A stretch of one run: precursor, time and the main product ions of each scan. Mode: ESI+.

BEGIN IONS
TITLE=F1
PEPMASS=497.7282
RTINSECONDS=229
116.0695 100
230.1127 55
136.0750 55
120.0799 47
244.0938 40
183.1484 38
233.1275 36
359.1176 35
155.0807 35
248.0883 28
245.1257 26
337.2218 24
261.1223 23
217.1295 19
229.1546 19
133.0600 19
213.0855 18
204.1353 17
185.0546 17
129.1011 17
301.1890 15
233.1613 15
231.1124 14
226.0876 14
213.1219 14
365.2119 13
456.1696 13
167.0791 13
END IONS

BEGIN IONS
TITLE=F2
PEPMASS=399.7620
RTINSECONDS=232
129.1008 100
86.0990 74
227.1171 69
175.1176 59
110.0725 46
197.1275 42
115.9622 38
271.1742 36
286.1220 36
240.1119 34
217.1374 31
222.1022 30
183.1136 29
195.1091 28
196.1436 27
187.1046 27
235.1042 27
157.0979 27
223.1102 26
225.1229 26
214.0958 25
131.1192 25
285.1325 24
210.1033 23
226.1299 23
178.1287 22
329.1220 22
208.0797 22
END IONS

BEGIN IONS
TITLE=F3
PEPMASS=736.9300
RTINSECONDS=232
213.1231 100
214.1267 13
116.0703 12
229.1511 10
326.2042 9
228.1338 7
244.1291 5
183.1472 5
308.1937 5
200.1379 5
197.1286 5
226.1152 4
215.1353 4
211.1424 4
638.3434 4
217.1314 4
537.2984 4
620.3350 4
110.0697 4
413.2366 4
169.1302 3
245.1295 3
212.1090 3
230.1573 3
278.1569 3
312.1869 3
383.2344 3
263.1429 3
END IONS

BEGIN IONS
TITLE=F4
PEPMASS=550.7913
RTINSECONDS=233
230.1133 100
183.1493 48
337.2232 41
155.0811 37
136.0753 35
439.2881 29
213.0849 25
211.1429 24
252.1329 23
365.2159 22
235.1441 21
217.1330 17
231.1142 16
263.1382 13
245.1279 13
342.2408 12
338.2238 11
240.1705 10
399.1983 9
169.1337 9
229.1532 7
116.0715 6
308.1973 6
120.0817 6
360.1905 6
366.2224 6
233.1277 6
156.0852 5
END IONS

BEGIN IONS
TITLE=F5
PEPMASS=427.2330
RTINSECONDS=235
130.0649 100
298.1752 46
314.1490 25
169.0757 24
225.1370 12
282.1592 11
299.1778 9
131.0676 9
315.1551 9
157.0789 8
155.0592 8
427.2279 7
310.1539 7
86.0966 7
175.1047 7
129.1020 6
181.0954 6
170.0805 5
270.1780 5
268.1437 4
156.0683 4
266.1632 4
264.1140 3
227.1552 3
125.0348 3
116.0706 3
316.1579 3
263.0798 3
END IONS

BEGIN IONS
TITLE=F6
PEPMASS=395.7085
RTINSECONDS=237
217.1327 100
136.0755 95
233.1286 61
120.0811 58
245.1286 58
261.1216 56
229.1532 39
155.0833 27
183.1489 25
390.1833 23
290.1465 21
318.1421 21
91.0534 20
371.2038 18
246.1307 17
302.1486 16
137.0769 14
262.1236 14
199.1138 14
286.1720 13
234.1261 13
130.0682 13
119.0474 12
147.0425 12
348.1884 12
148.0767 11
230.1597 11
257.1324 11
END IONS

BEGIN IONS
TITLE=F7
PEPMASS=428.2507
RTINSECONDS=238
298.1751 100
130.0651 98
397.2424 59
197.1277 54
263.1382 50
199.1072 50
169.0755 45
169.1334 38
314.1490 34
296.1959 32
171.1126 29
225.1394 22
299.1777 21
280.1652 19
360.1907 16
282.1585 16
155.0606 15
369.2490 15
131.0697 13
395.2628 13
398.2448 12
155.0795 11
181.0967 11
171.1484 10
297.1977 10
315.1513 9
310.1524 9
157.0762 9
END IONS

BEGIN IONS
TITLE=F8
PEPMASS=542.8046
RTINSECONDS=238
263.1384 100
360.1909 76
197.1284 49
230.1129 44
169.1326 30
296.1956 23
361.1924 19
264.1400 18
298.1754 16
119.0808 14
331.1600 14
397.2447 10
213.0868 9
254.0941 9
280.1620 9
195.0762 8
202.1180 7
395.2630 7
229.1532 7
126.0555 7
264.0776 7
212.1036 6
282.0849 6
199.1068 6
527.2838 6
171.1104 5
287.1316 5
120.0808 5
END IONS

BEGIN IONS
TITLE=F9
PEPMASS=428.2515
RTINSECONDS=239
298.1752 100
199.1068 75
197.1277 62
397.2432 59
263.1386 55
171.1124 38
169.1333 37
296.1953 34
130.0646 25
280.1650 23
360.1901 18
299.1749 18
369.2478 16
181.0971 14
169.0749 13
398.2444 12
199.1436 11
264.1414 11
209.0932 10
171.1489 10
314.1480 10
395.2641 9
200.1102 9
379.2326 9
153.1037 8
236.1397 8
198.1313 8
367.2718 7
END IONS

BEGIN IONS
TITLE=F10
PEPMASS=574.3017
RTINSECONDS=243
229.1538 100
187.1071 50
198.0867 36
116.0704 30
473.2787 27
183.1498 25
127.0855 20
217.1308 18
155.0821 18
230.1582 16
142.0862 15
572.3025 13
263.1392 12
129.1009 12
244.1281 12
274.1536 12
360.1926 12
110.0720 11
376.2206 11
223.1520 11
211.1474 10
188.1098 10
317.1584 10
361.1898 10
251.1471 10
245.1243 9
366.1809 9
170.0879 9
END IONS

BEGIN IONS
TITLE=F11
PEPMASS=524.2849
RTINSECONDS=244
310.1540 100
169.0759 69
282.1585 67
215.1381 63
225.1375 55
181.0962 47
411.2020 40
395.2281 39
311.1585 32
266.1295 26
155.0601 25
130.0639 22
524.2828 17
283.1626 16
229.1559 16
170.0779 13
294.1202 13
216.1427 12
412.2072 11
396.2318 10
157.0743 10
226.1418 10
349.2192 9
397.2357 9
197.0696 9
250.1524 9
197.1308 9
183.1499 9
END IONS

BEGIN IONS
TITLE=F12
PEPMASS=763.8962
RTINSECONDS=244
244.1296 100
229.1532 18
326.2077 15
360.1920 14
365.2178 14
183.1485 13
656.3171 11
129.0983 10
245.1305 10
147.0753 10
413.2015 9
325.1831 9
609.3342 9
337.2219 9
211.1414 8
217.1308 8
130.0499 8
577.2916 8
235.1448 7
136.0747 7
395.1896 6
300.1169 6
314.1678 6
263.1408 6
230.1143 6
213.1250 6
282.1084 6
274.0935 6
END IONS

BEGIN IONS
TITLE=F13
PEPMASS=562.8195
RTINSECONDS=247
227.1003 100
199.1081 87
217.1321 79
229.1176 71
229.1551 69
245.1285 68
171.1489 62
344.1792 58
455.2622 56
342.1834 54
472.2894 53
120.0815 52
199.1431 47
226.1172 46
358.2062 42
195.1105 39
129.1031 38
451.2154 36
215.1371 35
136.0762 35
427.2707 34
456.2720 33
212.1031 33
230.1159 33
147.0714 32
181.0997 31
391.2185 30
324.1077 29
END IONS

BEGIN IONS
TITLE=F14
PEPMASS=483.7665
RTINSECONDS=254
263.1374 100
197.1271 99
169.1324 87
296.1958 65
360.1897 62
395.2616 26
215.1389 25
310.1383 25
292.1259 23
188.1402 21
264.1392 21
294.1864 21
245.1611 21
185.0907 19
140.0696 19
170.1362 17
393.2487 16
381.2121 15
409.2063 15
132.0799 15
374.2104 15
266.1174 14
367.2663 13
116.0709 13
120.0777 13
297.2002 13
167.0829 12
198.1303 12
END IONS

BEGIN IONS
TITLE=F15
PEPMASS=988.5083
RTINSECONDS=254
988.5091 100
365.2165 8
360.1883 5
245.1321 5
326.2057 4
742.3801 4
986.5145 4
230.1134 4
985.5258 4
361.1973 3
841.4425 3
229.1533 3
244.1264 2
727.4273 2
481.2451 2
481.2788 2
211.1421 2
235.1093 2
201.1188 2
183.1495 2
337.2283 2
213.1209 2
970.5272 2
366.2166 2
610.3352 2
97.0270 2
197.1272 2
698.3692 2
END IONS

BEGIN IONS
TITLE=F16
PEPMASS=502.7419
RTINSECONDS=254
120.0808 100
287.1440 57
384.1890 47
229.1527 46
323.1572 45
173.1264 36
326.1600 35
102.0530 32
358.6632 32
183.1518 31
396.6960 31
244.1323 31
309.1497 30
181.0937 29
169.1327 29
217.1339 29
103.0503 27
240.0822 27
116.0713 27
429.2117 27
130.0510 26
167.0821 26
251.1125 26
110.0685 26
121.0832 26
296.1710 26
420.1880 25
372.1370 24
END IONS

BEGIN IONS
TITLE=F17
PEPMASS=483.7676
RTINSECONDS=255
169.1322 100
263.1376 92
197.1274 67
360.1889 58
296.1946 56
140.0709 42
395.2595 41
297.1988 28
409.2006 26
264.1423 25
292.1262 23
310.1374 20
393.2486 20
367.2665 20
110.0688 19
198.1279 18
381.2126 18
120.0806 18
171.1481 18
294.1805 17
170.1358 16
396.2664 16
126.0516 13
167.0815 12
481.2889 11
266.1140 11
185.0900 11
116.0699 11
END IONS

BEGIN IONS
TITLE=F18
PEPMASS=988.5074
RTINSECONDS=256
988.5078 100
360.1848 8
361.1918 8
229.1504 7
230.1114 7
244.1290 5
944.4919 4
841.4336 4
986.5226 4
326.2037 4
365.2167 4
945.5007 4
212.1038 4
362.2011 4
378.1582 4
378.1631 3
314.1723 3
337.2194 3
725.4137 3
338.2217 3
184.1532 3
609.3448 3
760.3695 3
683.2549 3
183.1494 3
395.2429 3
417.2210 3
984.5044 3
END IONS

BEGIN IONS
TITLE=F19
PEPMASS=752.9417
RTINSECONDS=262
360.1902 100
263.1384 52
361.1935 31
264.1424 13
183.1488 10
195.1124 9
638.3467 9
751.4256 7
211.1443 7
126.0549 6
523.8159 6
229.1521 6
733.4100 5
197.1253 5
308.1976 5
116.0693 5
230.1149 5
537.3035 5
362.2034 5
639.3625 4
426.2736 4
294.1840 4
376.1690 4
166.0855 4
395.2703 4
522.3141 4
410.2441 4
519.3010 3
END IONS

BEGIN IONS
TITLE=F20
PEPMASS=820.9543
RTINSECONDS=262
360.1908 100
707.3887 51
263.1376 50
707.8906 34
200.1396 27
183.1484 18
195.1115 17
361.1939 17
211.1428 17
229.1511 16
708.3890 15
708.8945 15
155.1161 12
264.1395 12
244.1276 12
308.1937 11
126.0539 10
793.4156 10
197.1289 10
365.2269 9
211.1757 9
326.2053 9
457.2050 9
414.7406 9
185.0905 9
467.2656 9
793.4677 8
314.1621 8
END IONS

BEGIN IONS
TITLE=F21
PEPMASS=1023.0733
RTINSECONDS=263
360.1908 100
361.1954 29
263.1373 17
653.3649 13
453.2465 10
340.1629 8
933.5411 6
195.1094 6
459.2562 6
654.3615 5
264.1398 5
410.2395 4
636.3360 4
537.2986 4
934.5469 4
635.3503 3
362.1963 3
341.1523 3
341.1759 3
126.0575 3
620.3250 3
834.4774 3
523.2646 3
454.2509 3
297.1992 3
590.3425 3
625.3669 3
197.1308 3
END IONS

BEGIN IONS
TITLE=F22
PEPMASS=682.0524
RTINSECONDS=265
360.1890 100
263.1382 52
340.1587 44
226.1174 30
361.1930 30
183.1480 25
453.2446 23
173.1287 22
296.1973 19
195.1121 18
229.1541 17
197.1281 17
422.2411 16
353.1328 15
169.1324 15
337.2130 15
519.2919 13
326.2020 13
325.1431 13
298.1725 13
312.1575 13
454.2448 12
426.2617 11
391.2269 11
635.3544 11
653.3578 11
495.2557 11
227.1154 10
END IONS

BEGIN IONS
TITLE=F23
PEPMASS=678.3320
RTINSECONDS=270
325.1391 100
353.1350 49
211.1449 42
183.1488 42
326.1396 19
258.0626 17
229.1543 16
326.2050 15
240.0533 11
116.0681 10
450.1835 10
354.1362 10
184.1528 9
327.2110 9
212.1462 8
563.2655 8
263.1391 5
241.0604 4
327.1431 4
360.1878 4
157.0736 4
215.1334 4
212.0634 4
308.1393 4
592.2487 4
155.0784 4
325.2152 4
235.0475 4
END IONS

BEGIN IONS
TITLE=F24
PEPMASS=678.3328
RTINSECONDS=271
325.1395 100
211.1424 56
183.1488 56
353.1338 52
326.1421 26
258.0627 22
326.2053 19
229.1527 14
184.1532 12
116.0680 11
450.1858 11
240.0488 11
354.1389 11
563.2671 8
212.1463 8
327.1454 5
244.1321 4
451.1799 4
327.2038 4
535.2839 3
217.1305 3
678.3283 3
185.1588 3
201.1264 3
464.2409 3
314.1596 3
488.6841 3
235.1428 3
END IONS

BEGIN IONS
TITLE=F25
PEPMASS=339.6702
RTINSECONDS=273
325.1371 100
258.0627 90
167.0589 78
185.0709 67
240.0523 40
213.0633 29
296.0996 29
326.1411 22
116.0695 19
231.1213 18
163.0800 17
195.0527 17
212.0583 17
259.1185 16
164.0840 14
209.0699 13
229.0827 13
140.0456 13
124.0770 13
148.1025 12
259.0637 12
230.0616 12
221.1080 12
179.0728 11
212.0833 11
217.1086 11
311.1202 11
257.0751 11
END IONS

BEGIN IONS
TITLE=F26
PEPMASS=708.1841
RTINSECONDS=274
708.1868 100
326.2053 56
383.1721 32
229.1513 28
386.1549 26
270.0862 21
358.1595 20
211.1433 18
649.1663 17
183.1498 16
565.3243 14
565.2970 13
360.1920 13
327.2086 12
381.1559 12
480.2137 12
597.2888 11
215.1405 11
339.1833 10
116.0713 10
242.0892 10
147.0741 10
230.1108 9
115.0947 9
591.2573 9
593.3186 8
454.2271 8
244.1288 8
END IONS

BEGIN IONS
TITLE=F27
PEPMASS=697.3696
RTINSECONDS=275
360.1903 100
263.1381 56
361.1930 27
310.1901 21
338.1870 20
264.1420 17
229.1577 11
311.1956 10
211.1239 9
116.0677 9
98.0576 9
230.1157 8
326.1994 8
129.1067 8
110.0703 7
403.1460 6
199.0916 6
628.2823 6
213.1589 5
469.2586 5
308.1623 5
195.1119 5
622.0292 5
212.1241 5
166.0617 5
368.1395 5
339.1880 5
465.1707 5
END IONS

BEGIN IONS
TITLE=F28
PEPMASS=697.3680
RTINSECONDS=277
360.1910 100
263.1354 63
229.1552 44
622.0270 34
361.1925 31
310.1985 30
201.1264 25
230.1183 22
211.1218 21
312.1882 21
183.1456 20
406.1329 19
244.1292 18
246.1369 18
435.2424 18
556.2797 18
213.1303 18
169.1396 17
159.0854 17
626.7587 16
504.2426 16
207.1166 16
343.4176 16
589.2241 16
111.0764 16
143.1279 16
166.0829 16
259.1305 16
END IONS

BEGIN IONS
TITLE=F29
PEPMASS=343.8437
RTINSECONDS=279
110.0709 100
147.1124 36
184.1106 36
175.1042 32
129.1025 29
244.1622 23
341.1760 21
283.2029 21
139.0862 20
268.1280 20
245.1620 19
249.1410 19
130.0863 18
226.1494 18
328.1728 17
120.0848 17
247.0861 17
245.1216 16
281.1428 15
288.1357 15
211.1081 15
123.0607 15
276.0929 15
84.0822 14
274.1496 14
112.0765 14
229.0794 14
148.0446 13
END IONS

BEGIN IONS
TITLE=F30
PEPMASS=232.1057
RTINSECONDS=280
167.0602 100
110.0700 63
140.0504 41
185.0702 35
168.0643 15
141.0479 13
83.0589 12
156.0760 11
97.0877 10
224.1511 9
158.1068 8
194.0733 8
217.1579 8
165.0421 8
211.0920 8
93.0451 8
140.0843 8
105.0720 8
95.0637 7
161.0143 7
166.0637 7
213.0712 7
169.0672 7
156.1185 7
191.0686 6
201.1219 6
142.0528 6
120.0779 6
END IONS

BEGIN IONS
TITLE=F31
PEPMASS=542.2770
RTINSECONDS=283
183.1487 100
136.0744 75
217.1316 53
155.0821 49
261.1246 45
116.0686 43
284.1588 43
213.0836 41
229.1573 41
475.2159 39
243.1400 36
86.0933 35
252.1316 35
187.1042 31
281.1451 31
312.1625 30
294.1174 29
267.1257 28
195.0740 28
207.0748 28
266.1355 27
338.2234 26
156.0806 26
354.1086 25
309.0914 25
137.0770 24
367.1653 23
138.1268 23
END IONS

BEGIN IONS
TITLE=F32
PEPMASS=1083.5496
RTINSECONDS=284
1083.5525 100
337.2223 53
719.3377 40
475.2128 25
343.1648 23
327.2070 20
1066.5137 19
577.3017 18
922.3418 18
885.6659 18
336.1593 16
821.4165 16
1055.5391 16
406.4456 15
839.3955 15
170.0618 15
300.1891 15
609.3362 15
338.2107 15
366.1755 15
580.2505 15
474.2998 14
872.4880 14
366.9252 14
655.7047 14
720.1899 14
776.7915 14
324.1154 14
END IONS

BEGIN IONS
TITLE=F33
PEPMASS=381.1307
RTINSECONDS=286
381.1283 100
120.0830 19
319.0431 18
288.0977 15
289.0972 15
157.0463 15
242.0935 15
221.1111 14
98.0951 13
123.0453 13
222.1261 13
102.0600 13
160.0699 13
299.0400 13
148.0639 12
209.1499 12
298.1023 12
302.1296 12
282.0934 12
115.9552 12
228.0816 12
358.1599 12
331.9580 11
348.1788 11
84.9573 11
111.0744 11
117.0950 11
196.0992 11
END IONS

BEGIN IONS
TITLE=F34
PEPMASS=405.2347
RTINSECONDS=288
214.1194 100
223.1408 22
342.2136 20
229.1347 18
244.1296 16
324.2068 15
158.0576 14
215.1257 13
224.1391 13
243.1495 12
130.0615 12
211.1212 10
293.1863 10
195.1481 8
196.1382 8
211.1811 8
257.1233 7
296.2135 7
115.0884 7
232.1301 7
169.1315 7
391.2703 6
166.1138 6
239.1688 6
321.1873 6
217.0891 5
292.1946 5
260.1910 5
END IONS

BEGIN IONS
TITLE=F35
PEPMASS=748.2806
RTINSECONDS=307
299.2564 100
155.0106 31
300.2589 22
229.0480 11
211.0353 10
379.2217 10
309.0099 8
422.2648 8
290.9984 7
435.2498 7
748.2903 7
602.0374 5
607.2676 5
137.1258 5
128.1103 4
327.0224 4
229.1540 4
423.2630 4
589.2510 4
515.2165 4
244.1639 4
98.9889 4
458.1284 3
608.2660 3
234.9732 3
415.1031 3
557.7249 3
113.1327 3
END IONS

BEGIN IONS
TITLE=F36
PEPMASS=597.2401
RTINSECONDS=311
271.2257 100
155.0106 26
272.2335 24
216.9699 11
211.0376 9
109.1015 8
229.0447 8
273.2256 7
407.2243 7
247.0572 7
309.0124 6
215.1924 6
97.1024 6
291.0040 6
181.0911 6
521.2065 5
156.0341 5
101.1144 5
245.1302 5
283.1360 5
405.0803 5
198.1644 4
407.0671 4
95.0867 4
98.9833 4
390.6566 4
164.0756 4
98.0204 4
END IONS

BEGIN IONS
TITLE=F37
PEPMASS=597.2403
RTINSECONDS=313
271.2233 100
155.0102 35
272.2263 22
211.0330 16
173.0219 13
234.9773 11
98.9815 10
109.1001 8
229.0420 7
407.2190 7
247.0496 7
102.0560 7
269.1763 6
382.7024 6
499.0385 6
116.0799 6
176.9740 6
489.3217 6
505.2522 6
95.0858 6
85.1039 6
421.2206 6
276.1985 6
181.1071 6
199.0561 6
316.6965 6
383.0524 6
398.1411 6
END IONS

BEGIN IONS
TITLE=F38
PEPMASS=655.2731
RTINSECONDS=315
655.2739 100
360.1712 4
278.1508 4
84.0454 3
412.2325 3
169.1659 3
330.1691 3
101.0663 3
62.9045 3
183.1538 3
126.0554 3
155.0934 3
127.0460 3
114.1073 3
194.1166 3
84.0819 2
204.0840 2
460.7100 2
628.3321 2
230.1092 2
545.7208 2
157.1383 2
229.1122 2
265.1292 2
285.2166 2
367.1992 2
551.0739 2
586.8188 2
END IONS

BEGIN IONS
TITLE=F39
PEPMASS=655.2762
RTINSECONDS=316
655.2742 100
596.2550 6
280.1475 6
85.0470 6
136.0815 5
129.1094 5
555.6612 5
120.0844 5
84.0782 4
554.2798 4
155.0944 4
183.1485 4
263.1343 4
357.0335 4
148.0663 4
504.9170 4
218.1181 4
127.0864 4
349.1956 4
284.1602 4
343.1481 4
146.0223 4
192.0977 4
211.1463 4
314.2603 4
389.1767 4
81.0494 4
175.2172 4
END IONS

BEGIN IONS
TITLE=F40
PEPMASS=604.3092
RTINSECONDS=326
271.2256 100
162.0786 81
272.2253 36
129.1000 22
523.3007 20
136.9397 19
148.0615 17
114.0607 16
155.0796 14
143.1090 14
458.9798 14
533.5405 14
562.2502 14
217.0891 14
318.0110 14
394.2164 14
552.2229 14
511.9631 14
271.2885 13
555.7974 13
195.1123 13
245.0780 13
331.2608 13
109.1038 13
110.0712 13
171.1549 13
233.1255 13
280.9161 13
END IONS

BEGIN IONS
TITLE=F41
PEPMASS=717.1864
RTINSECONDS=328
717.1855 100
644.1647 43
647.1564 35
645.1646 30
658.1822 24
657.1668 21
646.1509 17
702.1448 17
229.1499 13
414.2169 12
626.1400 12
648.1481 11
310.1829 11
659.1645 11
698.3698 11
641.1711 10
226.1256 10
195.1123 10
117.0973 10
589.1909 10
173.0951 9
235.1390 9
642.1399 9
639.1503 9
661.1472 9
471.6544 9
173.1239 9
404.2167 9
END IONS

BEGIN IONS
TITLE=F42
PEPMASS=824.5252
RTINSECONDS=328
215.1372 100
187.1415 72
824.5264 55
328.2200 54
574.3572 46
247.1410 33
556.3573 32
703.4173 30
120.0816 29
443.2645 29
219.1487 28
227.1773 28
261.1594 28
251.1745 27
475.2873 26
299.2533 25
330.1778 25
611.3931 24
216.1477 23
806.4980 23
461.2729 23
310.2036 21
394.2102 21
332.2304 20
457.2671 20
705.4196 20
622.0406 19
317.1908 19
END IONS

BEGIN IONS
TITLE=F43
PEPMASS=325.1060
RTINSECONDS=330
185.0698 100
167.0595 81
280.1432 78
308.9496 49
281.1461 34
136.9268 28
290.9382 27
186.0712 26
270.9356 24
196.0616 24
213.0629 23
272.9272 22
234.9007 21
263.1383 21
262.1321 20
183.1470 19
210.9704 19
185.1293 17
195.0526 16
201.1726 15
175.1462 14
305.0368 14
214.0684 14
145.9671 14
222.1616 14
286.1643 13
159.0103 13
205.1333 13
END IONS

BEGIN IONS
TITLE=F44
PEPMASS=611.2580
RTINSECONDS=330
285.2410 100
155.0104 29
286.2440 25
229.0473 7
211.0362 5
234.9766 5
98.9846 5
291.0036 4
229.2157 3
287.2504 3
247.0548 3
95.0856 3
216.9640 2
173.0215 2
421.2346 2
END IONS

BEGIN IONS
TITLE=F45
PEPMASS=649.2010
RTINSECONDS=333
349.0054 100
557.1596 43
300.2571 39
299.2559 35
346.9587 32
364.9755 29
308.9464 27
365.9718 27
647.2393 25
558.1608 24
234.9074 21
194.9999 19
575.6058 19
129.1022 19
643.6417 19
295.9577 18
251.0260 17
179.0958 17
252.9165 17
503.1879 17
103.0484 17
117.0499 17
322.6708 17
622.0272 17
290.9343 16
203.1963 16
85.1057 15
158.1042 15
END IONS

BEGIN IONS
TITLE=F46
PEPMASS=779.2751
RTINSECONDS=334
299.2568 100
300.2604 29
155.0100 19
291.0027 14
211.0344 13
234.9761 13
309.0129 12
229.0484 7
247.0592 6
98.9831 5
383.0418 5
173.0194 4
301.2619 4
327.0216 3
401.0607 3
515.2203 3
370.9701 3
435.2459 2
137.0002 2
END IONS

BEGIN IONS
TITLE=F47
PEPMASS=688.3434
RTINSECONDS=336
335.1499 100
183.1479 81
211.1434 68
363.1451 53
460.1977 32
229.1509 24
299.2613 24
268.0711 22
336.1488 21
326.2065 18
250.0554 16
212.1432 14
388.9572 12
269.0774 12
116.0735 11
267.0760 11
285.2428 9
184.1449 9
137.0024 9
365.1454 9
251.0606 8
608.7759 8
269.0722 8
447.2173 8
312.1497 8
375.0186 8
260.8711 7
439.1912 7
END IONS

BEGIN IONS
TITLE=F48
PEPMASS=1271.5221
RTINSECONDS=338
647.2569 100
349.0046 83
648.2571 31
299.2566 23
649.2586 10
300.2623 8
350.0077 6
351.0078 4
256.9531 3
648.3369 3
973.2852 3
650.2702 3
85.0673 3
647.3812 3
330.9854 3
571.1733 3
629.2452 3
348.9396 2
362.9307 2
748.4029 2
100.0379 2
274.9876 2
285.0981 2
648.0012 2
816.7038 2
460.9153 2
747.0767 2
647.1495 2
END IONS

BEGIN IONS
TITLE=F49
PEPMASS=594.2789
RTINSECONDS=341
299.2556 100
300.2592 28
243.2330 11
234.9770 7
299.3110 6
301.2632 5
123.1125 5
85.1028 5
111.1211 5
309.0144 4
124.1214 4
151.1418 4
156.0092 4
244.1633 4
95.0827 4
125.1355 4
544.3010 4
252.9893 3
94.0640 3
97.0998 3
98.9790 3
101.1023 3
244.2367 3
234.1980 3
508.8194 3
125.1622 3
173.1290 3
392.1115 3
END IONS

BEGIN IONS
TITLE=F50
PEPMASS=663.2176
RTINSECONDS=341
364.9677 100
571.1701 94
308.9449 75
346.9609 57
299.2547 49
290.9341 42
622.0208 39
515.1475 28
572.1721 26
382.9861 23
136.9308 22
459.0635 21
533.1523 20
270.9279 19
326.9528 19
573.1602 18
509.2182 18
252.9169 17
590.1798 17
589.1803 17
216.8980 16
663.2256 16
210.9677 14
185.1527 13
148.0832 13
228.9775 12
419.1221 12
505.5917 11
END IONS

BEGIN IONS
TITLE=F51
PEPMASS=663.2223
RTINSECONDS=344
571.1760 100
364.9703 84
308.9422 58
515.1496 39
622.0237 32
346.9590 27
290.9329 25
299.2575 19
382.9825 18
428.0981 16
326.9467 16
509.2108 15
450.0565 15
453.1985 15
572.1794 14
347.0109 14
270.9320 14
589.1876 13
459.0590 12
571.2601 11
366.9655 11
618.6740 11
306.9097 10
118.0867 10
516.1475 10
309.0081 10
647.2463 10
86.1025 9
END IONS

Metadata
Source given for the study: environmental samples
Mass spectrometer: maXis
Preparation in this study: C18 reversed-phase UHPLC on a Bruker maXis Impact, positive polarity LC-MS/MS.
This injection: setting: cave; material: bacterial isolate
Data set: Cave Bacteria Metabolic Profiling
Tags: Cave Bacteria
